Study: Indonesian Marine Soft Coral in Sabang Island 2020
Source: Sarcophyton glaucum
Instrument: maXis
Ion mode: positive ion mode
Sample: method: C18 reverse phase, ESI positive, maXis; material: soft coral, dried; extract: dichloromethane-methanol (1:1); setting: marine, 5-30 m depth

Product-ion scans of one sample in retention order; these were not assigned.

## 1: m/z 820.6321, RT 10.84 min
MZ=820.6320 ab=1000
MZ=818.6146 ab=54
MZ=817.6329 ab=44
MZ=816.6208 ab=6
MZ=762.5358 ab=6
MZ=760.5347 ab=23
MZ=759.5340 ab=26
MZ=706.5377 ab=7
MZ=636.5319 ab=7
MZ=635.5346 ab=14
MZ=614.5472 ab=6
MZ=613.5483 ab=8
MZ=586.5240 ab=6
MZ=503.3493 ab=5
MZ=501.3604 ab=6
MZ=422.2125 ab=5
MZ=415.2695 ab=6
MZ=383.3698 ab=8
MZ=359.1777 ab=6
MZ=349.1496 ab=8
MZ=348.1319 ab=10
MZ=334.1610 ab=5
MZ=333.1493 ab=6
MZ=224.1881 ab=6
MZ=184.0565 ab=8
MZ=146.9613 ab=16
MZ=101.0695 ab=6

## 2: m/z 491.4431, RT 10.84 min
MZ=489.3157 ab=44
MZ=488.4133 ab=27
MZ=253.2017 ab=218
MZ=249.1722 ab=40
MZ=236.1937 ab=199
MZ=235.1909 ab=1000
MZ=217.1823 ab=38
MZ=179.1232 ab=93
MZ=165.1068 ab=214
MZ=161.1114 ab=37
MZ=152.0959 ab=39
MZ=151.0905 ab=93
MZ=137.0708 ab=31
MZ=133.0792 ab=46
MZ=123.0553 ab=32
MZ=121.0415 ab=47
MZ=120.0647 ab=34
MZ=113.0727 ab=55
MZ=109.0748 ab=41
MZ=109.0388 ab=67
MZ=107.0569 ab=42
MZ=95.0590 ab=83
MZ=95.0217 ab=31
MZ=93.0408 ab=47
MZ=85.0722 ab=46
MZ=83.0554 ab=27
MZ=81.0390 ab=79
MZ=81.0033 ab=43

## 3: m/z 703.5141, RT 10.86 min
MZ=703.5132 ab=1000
MZ=701.5326 ab=8
MZ=700.5555 ab=6
MZ=647.4506 ab=6
MZ=593.3995 ab=9
MZ=592.3910 ab=53
MZ=591.3853 ab=170
MZ=480.2614 ab=9
MZ=479.2572 ab=35
MZ=462.2799 ab=11
MZ=461.2491 ab=8
MZ=444.3078 ab=5
MZ=434.2834 ab=14
MZ=350.1524 ab=12
MZ=322.1548 ab=16
MZ=304.1447 ab=8
MZ=286.1335 ab=10
MZ=255.1963 ab=7
MZ=161.1115 ab=7
MZ=97.0742 ab=6

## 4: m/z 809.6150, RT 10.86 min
MZ=809.6152 ab=1000
MZ=807.6221 ab=26
MZ=806.6100 ab=9
MZ=527.3564 ab=7
MZ=184.0540 ab=16
MZ=157.1021 ab=7

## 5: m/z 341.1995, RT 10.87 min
MZ=341.1991 ab=1000
MZ=339.1848 ab=215
MZ=205.9988 ab=45
MZ=159.0557 ab=44
MZ=149.0699 ab=45

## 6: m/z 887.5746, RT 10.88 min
MZ=887.5721 ab=244
MZ=885.6741 ab=11
MZ=871.5640 ab=24
MZ=870.5645 ab=88
MZ=869.5613 ab=112
MZ=820.6284 ab=12
MZ=614.2361 ab=20
MZ=611.2769 ab=31
MZ=610.2766 ab=210
MZ=609.2709 ab=450
MZ=608.2637 ab=143
MZ=593.2675 ab=81
MZ=592.2636 ab=374
MZ=591.2601 ab=1000
MZ=590.2548 ab=17
MZ=575.2628 ab=12
MZ=560.2333 ab=26
MZ=559.2332 ab=67
MZ=550.2519 ab=27
MZ=549.2475 ab=58
MZ=548.2390 ab=32
MZ=533.2477 ab=14
MZ=532.2414 ab=31
MZ=531.2393 ab=94
MZ=515.2429 ab=18
MZ=503.2401 ab=12

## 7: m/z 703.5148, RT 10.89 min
MZ=703.5142 ab=1000
MZ=701.5227 ab=36
MZ=700.5580 ab=8
MZ=700.5270 ab=7
MZ=647.4510 ab=7
MZ=593.3944 ab=10
MZ=592.3896 ab=44
MZ=591.3854 ab=156
MZ=480.2586 ab=10
MZ=479.2633 ab=40
MZ=461.2450 ab=6
MZ=444.3059 ab=11
MZ=434.2783 ab=6
MZ=367.1234 ab=6
MZ=350.1541 ab=7
MZ=311.2656 ab=6
MZ=304.1405 ab=6
MZ=297.2492 ab=8
MZ=293.0901 ab=13
MZ=255.1996 ab=11
MZ=203.1636 ab=10
MZ=201.1509 ab=6
MZ=175.1284 ab=5
MZ=168.0408 ab=5
MZ=149.1124 ab=5
MZ=147.0981 ab=17
MZ=123.0927 ab=12
MZ=97.0719 ab=13

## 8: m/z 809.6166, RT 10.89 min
MZ=809.6175 ab=1000
MZ=807.6130 ab=14
MZ=807.5649 ab=8
MZ=806.6146 ab=8
MZ=685.4640 ab=7
MZ=583.2573 ab=5
MZ=555.2233 ab=8
MZ=528.3579 ab=9
MZ=527.3543 ab=14
MZ=198.0751 ab=6
MZ=184.0542 ab=15

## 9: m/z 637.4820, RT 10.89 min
MZ=637.4814 ab=1000
MZ=635.5096 ab=140
MZ=635.4573 ab=130
MZ=635.3699 ab=28
MZ=635.3110 ab=28
MZ=634.5088 ab=46
MZ=579.4736 ab=46
MZ=577.4613 ab=43
MZ=385.2025 ab=26
MZ=355.2192 ab=41
MZ=354.2054 ab=74
MZ=353.2001 ab=327
MZ=325.2083 ab=31
MZ=321.2053 ab=26
MZ=311.2850 ab=28
MZ=297.1980 ab=225
MZ=295.1793 ab=65
MZ=285.2814 ab=28
MZ=283.2499 ab=35
MZ=235.1170 ab=27
MZ=203.1601 ab=33
MZ=195.1566 ab=57
MZ=175.1270 ab=27
MZ=175.0883 ab=25
MZ=121.0771 ab=47
MZ=107.0591 ab=37
MZ=99.0166 ab=50
MZ=85.0008 ab=175

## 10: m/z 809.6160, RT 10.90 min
MZ=809.6163 ab=1000
MZ=807.6145 ab=23
MZ=806.5978 ab=15
MZ=745.5748 ab=8
MZ=685.4683 ab=7
MZ=555.2202 ab=6
MZ=528.3647 ab=10
MZ=527.3478 ab=12
MZ=387.2433 ab=7
MZ=377.2722 ab=5
MZ=289.1701 ab=6
MZ=209.0631 ab=7
MZ=184.0542 ab=11

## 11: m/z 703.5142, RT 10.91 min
MZ=703.5145 ab=1000
MZ=701.6425 ab=18
MZ=701.5013 ab=103
MZ=701.3689 ab=17
MZ=700.5419 ab=26
MZ=592.3884 ab=63
MZ=591.3881 ab=132
MZ=551.3256 ab=18
MZ=479.2644 ab=54
MZ=444.3024 ab=22
MZ=416.2542 ab=103
MZ=410.3773 ab=14
MZ=409.3766 ab=20
MZ=311.2651 ab=30
MZ=294.0916 ab=19
MZ=293.0860 ab=180
MZ=269.2113 ab=15
MZ=255.1968 ab=38
MZ=229.1807 ab=14
MZ=201.1451 ab=23
MZ=173.1124 ab=13
MZ=159.0964 ab=25
MZ=149.1084 ab=18
MZ=147.0961 ab=14
MZ=123.0893 ab=20
MZ=97.0744 ab=60
MZ=93.0435 ab=22
MZ=83.0570 ab=20

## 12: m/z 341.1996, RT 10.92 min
MZ=341.1985 ab=1000
MZ=339.1781 ab=183
MZ=339.1341 ab=73
MZ=229.0266 ab=70
MZ=226.1336 ab=61
MZ=159.0620 ab=61
MZ=149.0768 ab=62

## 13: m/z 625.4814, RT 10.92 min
MZ=625.4810 ab=119
MZ=623.4651 ab=90
MZ=623.3759 ab=31
MZ=623.3245 ab=27
MZ=623.0289 ab=275
MZ=622.0286 ab=1000
MZ=568.4848 ab=22
MZ=567.4835 ab=28
MZ=566.4596 ab=74
MZ=565.4585 ab=130
MZ=558.0169 ab=31
MZ=555.4371 ab=27
MZ=541.0134 ab=45
MZ=540.0077 ab=155
MZ=477.9849 ab=73
MZ=475.9912 ab=28
MZ=457.9700 ab=23
MZ=415.9683 ab=21
MZ=393.9636 ab=31
MZ=369.2301 ab=22
MZ=311.2119 ab=76
MZ=310.2151 ab=30
MZ=309.2051 ab=76
MZ=239.2245 ab=19
MZ=237.0950 ab=28
MZ=99.0176 ab=124
MZ=95.0587 ab=20
MZ=85.0009 ab=90

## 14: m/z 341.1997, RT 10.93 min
MZ=341.2004 ab=1000
MZ=339.1814 ab=114
MZ=339.1363 ab=52
MZ=280.2502 ab=89
MZ=209.0620 ab=72
MZ=197.0584 ab=51
MZ=183.1004 ab=67
MZ=161.0753 ab=52
MZ=105.0450 ab=60
MZ=93.0414 ab=80
MZ=83.0554 ab=59

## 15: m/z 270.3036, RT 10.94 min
MZ=270.3025 ab=1000
MZ=254.2372 ab=20
MZ=227.1299 ab=17
MZ=226.2377 ab=93
MZ=187.2066 ab=55
MZ=186.2036 ab=343
MZ=184.1901 ab=37
MZ=131.0621 ab=19
MZ=102.0999 ab=56
MZ=83.0564 ab=33

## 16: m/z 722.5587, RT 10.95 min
MZ=722.5580 ab=1000
MZ=720.5287 ab=34
MZ=719.5737 ab=58
MZ=703.4474 ab=14
MZ=686.4390 ab=311
MZ=685.4367 ab=982
MZ=663.4556 ab=24
MZ=608.4022 ab=26
MZ=607.3893 ab=55
MZ=552.3323 ab=15
MZ=551.3162 ab=18
MZ=497.2636 ab=15
MZ=496.2661 ab=29
MZ=495.2629 ab=54
MZ=466.3087 ab=18
MZ=439.1966 ab=19
MZ=405.2056 ab=15
MZ=383.3558 ab=18
MZ=301.2030 ab=15
MZ=184.0570 ab=30
MZ=179.0534 ab=17
MZ=163.1247 ab=14
MZ=144.0803 ab=18
MZ=135.0933 ab=22
MZ=133.0779 ab=27
MZ=132.0777 ab=100
MZ=104.0808 ab=171
MZ=85.0024 ab=16

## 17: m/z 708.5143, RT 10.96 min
MZ=708.5217 ab=56
MZ=706.5679 ab=20
MZ=706.5189 ab=18
MZ=706.4605 ab=10
MZ=706.0039 ab=19
MZ=705.5565 ab=50
MZ=666.4684 ab=37
MZ=665.4600 ab=97
MZ=664.4554 ab=414
MZ=663.4549 ab=802
MZ=610.3998 ab=26
MZ=609.3920 ab=63
MZ=608.3938 ab=436
MZ=607.3894 ab=1000
MZ=607.3141 ab=11
MZ=554.3377 ab=10
MZ=553.3344 ab=94
MZ=552.3317 ab=388
MZ=551.3270 ab=879
MZ=497.2632 ab=40
MZ=496.2678 ab=298
MZ=495.2633 ab=740
MZ=441.2070 ab=12
MZ=440.2041 ab=43
MZ=439.1993 ab=132
MZ=383.1344 ab=13
MZ=121.0738 ab=11

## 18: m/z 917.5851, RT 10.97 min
MZ=917.5844 ab=1000
MZ=887.5543 ab=72
MZ=886.5598 ab=330
MZ=885.5591 ab=405
MZ=859.5677 ab=20
MZ=858.5690 ab=61
MZ=800.5625 ab=50
MZ=799.5614 ab=61
MZ=641.2921 ab=70
MZ=640.2867 ab=343
MZ=639.2821 ab=630
MZ=638.2724 ab=51
MZ=621.2687 ab=21
MZ=609.2606 ab=21
MZ=608.2576 ab=103
MZ=607.2549 ab=253
MZ=606.2454 ab=83
MZ=581.2687 ab=35
MZ=580.2604 ab=171
MZ=579.2606 ab=338
MZ=566.2496 ab=31
MZ=565.2418 ab=112
MZ=553.2781 ab=57
MZ=552.2717 ab=119
MZ=521.2555 ab=63
MZ=504.2433 ab=49
MZ=503.2405 ab=61
MZ=480.2451 ab=26

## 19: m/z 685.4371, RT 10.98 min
MZ=685.4368 ab=1000
MZ=682.6036 ab=9

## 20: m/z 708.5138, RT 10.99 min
MZ=708.5176 ab=36
MZ=705.5599 ab=13
MZ=705.5207 ab=11
MZ=665.4631 ab=87
MZ=664.4586 ab=365
MZ=663.4548 ab=762
MZ=610.4053 ab=13
MZ=609.3974 ab=76
MZ=608.3946 ab=439
MZ=607.3904 ab=929
MZ=553.3344 ab=56
MZ=552.3306 ab=351
MZ=551.3273 ab=1000
MZ=497.2711 ab=42
MZ=496.2665 ab=265
MZ=495.2633 ab=841
MZ=440.2026 ab=35
MZ=439.1991 ab=150
MZ=383.1376 ab=19

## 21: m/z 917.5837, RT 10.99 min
MZ=917.5831 ab=1000
MZ=888.5594 ab=31
MZ=887.5557 ab=51
MZ=886.5605 ab=273
MZ=885.5587 ab=389
MZ=859.5735 ab=23
MZ=858.5763 ab=44
MZ=800.5562 ab=59
MZ=799.5506 ab=66
MZ=641.2842 ab=72
MZ=640.2852 ab=308
MZ=639.2830 ab=730
MZ=608.2569 ab=93
MZ=607.2545 ab=247
MZ=606.2472 ab=78
MZ=581.2632 ab=71
MZ=580.2625 ab=243
MZ=579.2602 ab=427
MZ=566.2454 ab=58
MZ=565.2443 ab=177
MZ=553.2758 ab=41
MZ=552.2703 ab=114
MZ=547.2336 ab=39
MZ=522.2556 ab=31
MZ=521.2486 ab=62
MZ=504.2443 ab=29
MZ=503.2426 ab=75
MZ=480.2454 ab=28

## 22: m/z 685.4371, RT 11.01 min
MZ=685.4373 ab=1000

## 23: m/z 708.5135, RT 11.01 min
MZ=708.5126 ab=32
MZ=666.4672 ab=10
MZ=665.4604 ab=88
MZ=664.4580 ab=358
MZ=663.4547 ab=797
MZ=609.3961 ab=72
MZ=608.3946 ab=424
MZ=607.3906 ab=933
MZ=554.3427 ab=14
MZ=553.3332 ab=70
MZ=552.3306 ab=369
MZ=551.3273 ab=1000
MZ=497.2707 ab=46
MZ=496.2663 ab=284
MZ=495.2626 ab=799
MZ=440.2007 ab=34
MZ=439.1987 ab=156
MZ=383.1369 ab=15

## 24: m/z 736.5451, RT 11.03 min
MZ=734.5839 ab=61
MZ=734.5473 ab=53
MZ=734.4070 ab=26
MZ=733.5858 ab=70
MZ=733.4957 ab=41
MZ=701.5240 ab=28
MZ=695.4977 ab=47
MZ=685.4393 ab=51
MZ=669.5446 ab=51
MZ=665.4696 ab=27
MZ=663.4603 ab=49
MZ=607.3932 ab=64
MZ=552.3165 ab=27
MZ=551.3303 ab=38
MZ=495.2697 ab=47
MZ=451.2928 ab=38
MZ=384.3684 ab=54
MZ=369.3445 ab=46
MZ=269.2115 ab=38
MZ=184.0547 ab=35
MZ=163.9887 ab=34
MZ=162.1126 ab=36
MZ=159.0952 ab=44
MZ=147.0953 ab=40
MZ=133.0822 ab=25
MZ=75.0702 ab=75
MZ=74.0656 ab=1000
MZ=72.0496 ab=28

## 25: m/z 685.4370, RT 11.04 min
MZ=685.4368 ab=1000

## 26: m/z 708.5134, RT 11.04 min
MZ=708.5114 ab=40
MZ=666.4615 ab=17
MZ=665.4642 ab=67
MZ=664.4586 ab=344
MZ=663.4539 ab=733
MZ=609.3982 ab=86
MZ=608.3937 ab=417
MZ=607.3904 ab=1000
MZ=554.3354 ab=12
MZ=553.3327 ab=66
MZ=552.3296 ab=385
MZ=551.3267 ab=984
MZ=497.2696 ab=57
MZ=496.2668 ab=254
MZ=495.2627 ab=908
MZ=440.2031 ab=39
MZ=439.1975 ab=161
MZ=383.1327 ab=22

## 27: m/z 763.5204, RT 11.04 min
MZ=763.5270 ab=12
MZ=761.6496 ab=50
MZ=761.5839 ab=38
MZ=760.6428 ab=112
MZ=760.5771 ab=45
MZ=759.6429 ab=14
MZ=709.5094 ab=15
MZ=707.5045 ab=15
MZ=705.5013 ab=14
MZ=378.2232 ab=17
MZ=257.2135 ab=10
MZ=196.0747 ab=25
MZ=135.0940 ab=11
MZ=123.0141 ab=12
MZ=103.1038 ab=15
MZ=102.1012 ab=218
MZ=102.0456 ab=34
MZ=101.0441 ab=1000
MZ=99.0647 ab=13
MZ=98.0442 ab=11
MZ=59.0305 ab=12

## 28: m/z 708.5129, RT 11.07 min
MZ=708.5110 ab=38
MZ=706.5511 ab=28
MZ=706.4946 ab=27
MZ=705.5594 ab=46
MZ=665.4595 ab=50
MZ=664.4541 ab=409
MZ=663.4528 ab=737
MZ=641.5078 ab=22
MZ=640.4992 ab=40
MZ=639.4952 ab=81
MZ=611.9468 ab=14
MZ=609.3959 ab=104
MZ=608.3943 ab=393
MZ=607.3882 ab=949
MZ=553.3356 ab=40
MZ=553.2415 ab=14
MZ=552.3296 ab=404
MZ=551.3275 ab=1000
MZ=497.2635 ab=75
MZ=496.2669 ab=331
MZ=495.2645 ab=905
MZ=495.1817 ab=18
MZ=440.2006 ab=45
MZ=439.1994 ab=171
MZ=428.3644 ab=17
MZ=383.1396 ab=34
MZ=341.1985 ab=21
MZ=331.1747 ab=20

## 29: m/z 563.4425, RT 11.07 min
MZ=563.4419 ab=1000
MZ=561.5226 ab=92
MZ=561.4326 ab=38
MZ=561.3951 ab=40
MZ=561.3579 ab=27
MZ=560.5185 ab=347
MZ=560.3886 ab=32
MZ=559.5052 ab=15
MZ=310.3008 ab=18
MZ=309.2052 ab=13
MZ=308.1947 ab=41
MZ=307.1933 ab=121
MZ=284.2752 ab=8
MZ=282.2701 ab=14
MZ=277.1432 ab=9
MZ=264.2584 ab=10
MZ=199.1262 ab=10
MZ=198.1172 ab=8
MZ=187.1308 ab=9
MZ=175.0959 ab=17
MZ=161.1138 ab=8
MZ=159.1001 ab=10
MZ=139.0925 ab=12
MZ=135.0939 ab=10
MZ=123.0149 ab=8
MZ=121.0736 ab=11
MZ=109.0399 ab=9
MZ=95.0215 ab=23

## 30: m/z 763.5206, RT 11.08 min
MZ=763.5095 ab=44
MZ=761.6464 ab=399
MZ=761.5582 ab=156
MZ=761.4468 ab=38
MZ=761.3922 ab=40
MZ=760.6401 ab=597
MZ=759.5968 ab=60
MZ=709.5257 ab=41
MZ=707.4852 ab=51
MZ=628.4608 ab=46
MZ=601.5452 ab=38
MZ=583.5004 ab=78
MZ=559.5220 ab=51
MZ=511.3677 ab=41
MZ=503.2512 ab=49
MZ=428.3675 ab=43
MZ=383.3542 ab=51
MZ=378.2186 ab=55
MZ=377.2180 ab=72
MZ=369.3496 ab=101
MZ=196.0748 ab=127
MZ=146.9579 ab=59
MZ=137.1102 ab=72
MZ=103.0471 ab=45
MZ=102.1001 ab=189
MZ=101.0435 ab=1000
MZ=99.0534 ab=39
MZ=97.0745 ab=46

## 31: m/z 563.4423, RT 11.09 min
MZ=563.4417 ab=1000
MZ=561.5236 ab=177
MZ=561.4054 ab=9
MZ=560.5191 ab=660
MZ=560.3885 ab=9
MZ=559.5157 ab=24
MZ=310.3032 ab=13
MZ=309.2068 ab=7
MZ=308.1953 ab=29
MZ=307.1907 ab=127
MZ=215.1644 ab=7
MZ=161.0739 ab=9
MZ=149.0727 ab=18
MZ=145.0800 ab=8
MZ=135.0934 ab=13
MZ=123.0930 ab=8
MZ=121.0755 ab=7
MZ=105.0432 ab=8
MZ=95.0220 ab=16
MZ=81.0401 ab=10

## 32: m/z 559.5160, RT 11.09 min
MZ=559.5159 ab=1000
MZ=557.4496 ab=9
MZ=307.1914 ab=26
MZ=95.0223 ab=6

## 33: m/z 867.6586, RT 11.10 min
MZ=867.6570 ab=1000
MZ=865.7925 ab=5
MZ=865.6656 ab=22
MZ=865.5451 ab=7
MZ=864.6719 ab=12
MZ=864.6016 ab=6
MZ=863.6329 ab=5
MZ=811.4733 ab=17
MZ=804.6165 ab=7
MZ=798.5402 ab=7
MZ=797.5283 ab=22
MZ=796.5220 ab=32
MZ=733.6177 ab=5
MZ=593.2714 ab=13
MZ=592.2618 ab=34
MZ=591.2581 ab=110
MZ=585.4050 ab=15
MZ=559.3828 ab=5
MZ=533.2521 ab=7
MZ=515.4481 ab=5
MZ=375.1624 ab=6
MZ=362.2121 ab=7
MZ=345.1624 ab=6
MZ=344.1664 ab=6
MZ=303.2186 ab=6
MZ=163.0523 ab=6
MZ=157.1011 ab=8
MZ=104.0779 ab=7

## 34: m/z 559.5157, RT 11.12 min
MZ=559.5156 ab=1000
MZ=307.1926 ab=14
MZ=95.0208 ab=5

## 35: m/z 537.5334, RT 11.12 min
MZ=537.5325 ab=35
MZ=300.2996 ab=42
MZ=299.2955 ab=214
MZ=284.2719 ab=17
MZ=283.2703 ab=213
MZ=282.2673 ab=1000
MZ=281.2825 ab=158
MZ=280.2465 ab=11
MZ=179.0852 ab=10

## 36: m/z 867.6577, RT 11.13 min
MZ=867.6594 ab=1000
MZ=865.6838 ab=39
MZ=864.6942 ab=20
MZ=823.6230 ab=14
MZ=797.5191 ab=25
MZ=796.5249 ab=42
MZ=766.5447 ab=18
MZ=765.5348 ab=16
MZ=609.4475 ab=12
MZ=593.2806 ab=25
MZ=592.2709 ab=31
MZ=591.2643 ab=33
MZ=563.4339 ab=12
MZ=548.4418 ab=12
MZ=505.3896 ab=12
MZ=387.2045 ab=16
MZ=339.1628 ab=12
MZ=331.2489 ab=12
MZ=273.1032 ab=12
MZ=226.9440 ab=13
MZ=208.1570 ab=16
MZ=128.1177 ab=12

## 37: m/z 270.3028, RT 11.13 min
MZ=270.3024 ab=1000
MZ=268.2570 ab=35
MZ=226.2382 ab=82
MZ=186.2038 ab=325
MZ=184.1862 ab=36
MZ=148.0674 ab=17
MZ=102.0993 ab=19
MZ=97.0782 ab=16
MZ=93.0425 ab=20

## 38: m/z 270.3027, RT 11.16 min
MZ=270.3028 ab=1000
MZ=268.2501 ab=51
MZ=250.1597 ab=18
MZ=230.1228 ab=20
MZ=227.2412 ab=29
MZ=226.2381 ab=97
MZ=190.0881 ab=16
MZ=189.0874 ab=18
MZ=186.2034 ab=234
MZ=184.1895 ab=35
MZ=157.0826 ab=17
MZ=83.0573 ab=29

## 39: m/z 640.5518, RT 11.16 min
MZ=640.5513 ab=1000
MZ=638.6517 ab=25
MZ=638.5350 ab=262
MZ=637.5150 ab=40
MZ=357.2336 ab=15
MZ=356.2711 ab=24
MZ=333.1964 ab=19
MZ=328.3309 ab=16
MZ=327.3238 ab=15
MZ=311.2952 ab=20
MZ=310.3026 ab=87
MZ=298.1984 ab=47
MZ=297.1953 ab=246
MZ=295.1805 ab=62
MZ=285.2696 ab=36
MZ=283.2528 ab=20
MZ=267.2573 ab=41
MZ=195.1553 ab=53
MZ=193.1419 ab=16
MZ=177.1440 ab=52
MZ=144.0800 ab=35
MZ=135.0962 ab=15
MZ=121.0780 ab=15
MZ=111.0932 ab=18
MZ=109.0733 ab=21
MZ=99.0164 ab=39
MZ=95.0569 ab=37
MZ=84.9998 ab=144

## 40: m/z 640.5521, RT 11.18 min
MZ=640.5501 ab=1000
MZ=638.5319 ab=232
MZ=637.6328 ab=21
MZ=637.5146 ab=47
MZ=356.2719 ab=32
MZ=327.3256 ab=20
MZ=310.3036 ab=53
MZ=309.3178 ab=24
MZ=298.2000 ab=51
MZ=297.1936 ab=169
MZ=295.1797 ab=43
MZ=285.2659 ab=33
MZ=267.2570 ab=32
MZ=257.2306 ab=16
MZ=207.1569 ab=19
MZ=195.1548 ab=61
MZ=177.1449 ab=48
MZ=171.0467 ab=13
MZ=152.1311 ab=13
MZ=144.0795 ab=37
MZ=137.1112 ab=15
MZ=117.0307 ab=15
MZ=109.0753 ab=24
MZ=107.0585 ab=18
MZ=97.0730 ab=34
MZ=95.0573 ab=38
MZ=85.0008 ab=152
MZ=71.0547 ab=13

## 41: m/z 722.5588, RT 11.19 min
MZ=722.5585 ab=1000
MZ=720.5964 ab=34
MZ=720.5192 ab=26
MZ=719.5977 ab=74
MZ=719.5292 ab=33
MZ=686.4446 ab=72
MZ=685.4383 ab=322
MZ=495.2697 ab=12
MZ=490.3723 ab=19
MZ=472.3589 ab=24
MZ=467.3361 ab=12
MZ=466.3167 ab=15
MZ=370.3469 ab=18
MZ=311.1262 ab=12
MZ=279.0995 ab=23
MZ=209.0614 ab=14
MZ=195.0762 ab=14
MZ=187.1297 ab=14
MZ=182.0562 ab=15
MZ=180.0869 ab=15
MZ=178.0881 ab=21
MZ=165.0710 ab=20
MZ=132.0786 ab=92
MZ=123.0187 ab=16
MZ=104.0804 ab=177
MZ=99.0157 ab=13
MZ=95.0563 ab=11
MZ=81.0378 ab=14

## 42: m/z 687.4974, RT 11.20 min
MZ=687.4974 ab=1000
MZ=685.5632 ab=19
MZ=685.4371 ab=418
MZ=684.6178 ab=13
MZ=684.5518 ab=16
MZ=684.5081 ab=11
MZ=683.6011 ab=10
MZ=627.5497 ab=15
MZ=369.3433 ab=11
MZ=369.1929 ab=13
MZ=307.1412 ab=12
MZ=293.1252 ab=31
MZ=280.1115 ab=142
MZ=279.1086 ab=891
MZ=255.1996 ab=13
MZ=147.0951 ab=12
MZ=133.0761 ab=10

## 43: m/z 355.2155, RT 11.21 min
MZ=355.2159 ab=1000
MZ=353.1745 ab=84
MZ=339.1857 ab=51
MZ=311.3391 ab=56
MZ=310.3349 ab=69
MZ=161.0750 ab=81

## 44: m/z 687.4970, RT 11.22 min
MZ=687.4963 ab=932
MZ=685.4370 ab=148
MZ=281.1125 ab=34
MZ=280.1120 ab=151
MZ=279.1082 ab=1000

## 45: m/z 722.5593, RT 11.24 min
MZ=722.5574 ab=1000
MZ=720.5948 ab=35
MZ=720.5290 ab=14
MZ=719.5828 ab=41
MZ=686.4412 ab=47
MZ=685.4347 ab=157
MZ=664.4508 ab=11
MZ=607.3872 ab=21
MZ=590.4907 ab=12
MZ=589.4745 ab=43
MZ=588.5320 ab=33
MZ=473.3358 ab=12
MZ=472.3729 ab=17
MZ=467.3240 ab=21
MZ=466.3074 ab=15
MZ=410.2290 ab=12
MZ=381.3496 ab=12
MZ=361.2227 ab=15
MZ=319.1759 ab=33
MZ=317.0850 ab=11
MZ=231.1201 ab=15
MZ=185.1210 ab=11
MZ=184.0548 ab=18
MZ=179.0918 ab=16
MZ=178.0905 ab=19
MZ=132.0786 ab=110
MZ=104.0804 ab=247
MZ=95.0578 ab=17

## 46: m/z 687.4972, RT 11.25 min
MZ=687.4976 ab=860
MZ=685.5199 ab=14
MZ=685.4374 ab=184
MZ=281.1119 ab=12
MZ=280.1111 ab=164
MZ=279.1079 ab=1000

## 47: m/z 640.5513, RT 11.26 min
MZ=640.5511 ab=1000
MZ=638.5360 ab=308
MZ=637.7086 ab=19
MZ=637.5132 ab=35
MZ=620.5085 ab=23
MZ=356.3426 ab=38
MZ=356.2673 ab=24
MZ=328.3328 ab=29
MZ=327.2203 ab=20
MZ=325.2161 ab=23
MZ=298.1972 ab=35
MZ=297.1952 ab=228
MZ=295.1853 ab=38
MZ=285.2641 ab=42
MZ=267.2558 ab=45
MZ=263.1120 ab=31
MZ=261.1027 ab=33
MZ=239.2219 ab=19
MZ=207.1562 ab=24
MZ=195.1572 ab=42
MZ=177.1439 ab=43
MZ=165.1442 ab=24
MZ=144.0791 ab=27
MZ=123.0910 ab=23
MZ=109.0746 ab=20
MZ=99.0149 ab=31
MZ=95.0597 ab=38
MZ=84.9993 ab=186

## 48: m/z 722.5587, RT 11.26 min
MZ=722.5570 ab=1000
MZ=720.5811 ab=25
MZ=719.6097 ab=28
MZ=719.5673 ab=23
MZ=718.6034 ab=13
MZ=686.4301 ab=41
MZ=685.4413 ab=125
MZ=607.3898 ab=16
MZ=589.5421 ab=15
MZ=589.4759 ab=13
MZ=588.5304 ab=32
MZ=566.4491 ab=14
MZ=565.4656 ab=11
MZ=551.3274 ab=24
MZ=509.2797 ab=12
MZ=496.2604 ab=12
MZ=495.2660 ab=19
MZ=472.3569 ab=15
MZ=467.3380 ab=12
MZ=466.3025 ab=13
MZ=389.2557 ab=11
MZ=381.2966 ab=13
MZ=341.2026 ab=17
MZ=319.1794 ab=44
MZ=178.0883 ab=27
MZ=132.0780 ab=74
MZ=109.0768 ab=12
MZ=104.0805 ab=121

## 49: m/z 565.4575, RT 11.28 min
MZ=565.4568 ab=1000
MZ=563.4520 ab=21
MZ=563.3770 ab=9
MZ=549.5366 ab=6
MZ=548.5386 ab=16
MZ=310.2114 ab=7
MZ=309.2072 ab=40
MZ=307.1986 ab=11
MZ=284.2832 ab=9
MZ=283.2685 ab=10
MZ=282.2675 ab=64
MZ=269.2112 ab=7
MZ=265.2581 ab=76
MZ=264.2551 ab=364
MZ=252.2567 ab=43
MZ=227.1624 ab=6
MZ=199.1329 ab=5
MZ=161.1120 ab=9
MZ=151.0898 ab=11
MZ=149.1093 ab=14
MZ=147.0912 ab=9
MZ=135.0942 ab=11
MZ=121.0785 ab=9
MZ=119.0609 ab=6
MZ=109.0763 ab=7
MZ=107.0603 ab=11
MZ=91.0273 ab=7
MZ=79.0233 ab=7

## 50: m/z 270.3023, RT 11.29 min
MZ=270.3022 ab=1000
MZ=254.2350 ab=29
MZ=226.2348 ab=121
MZ=187.2059 ab=69
MZ=186.2037 ab=309
MZ=184.1869 ab=21
MZ=173.1114 ab=28
MZ=159.0954 ab=43
MZ=145.0774 ab=47
MZ=143.0627 ab=26
MZ=142.0564 ab=20
MZ=135.0940 ab=21
MZ=133.0781 ab=20
MZ=131.0607 ab=18
MZ=129.0455 ab=25
MZ=119.0592 ab=28
MZ=105.0428 ab=53
MZ=97.0744 ab=26

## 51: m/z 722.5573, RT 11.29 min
MZ=722.5590 ab=1000
MZ=720.5668 ab=28
MZ=720.5209 ab=17
MZ=719.5862 ab=36
MZ=686.4317 ab=15
MZ=685.4360 ab=135
MZ=588.5273 ab=102
MZ=490.3761 ab=12
MZ=472.3627 ab=14
MZ=468.3290 ab=16
MZ=466.3119 ab=21
MZ=409.3855 ab=14
MZ=384.3655 ab=12
MZ=341.1949 ab=21
MZ=319.1780 ab=26
MZ=317.2020 ab=13
MZ=284.2456 ab=13
MZ=178.0881 ab=19
MZ=133.0814 ab=23
MZ=132.0795 ab=72
MZ=109.0741 ab=19
MZ=105.0873 ab=12
MZ=104.0801 ab=210
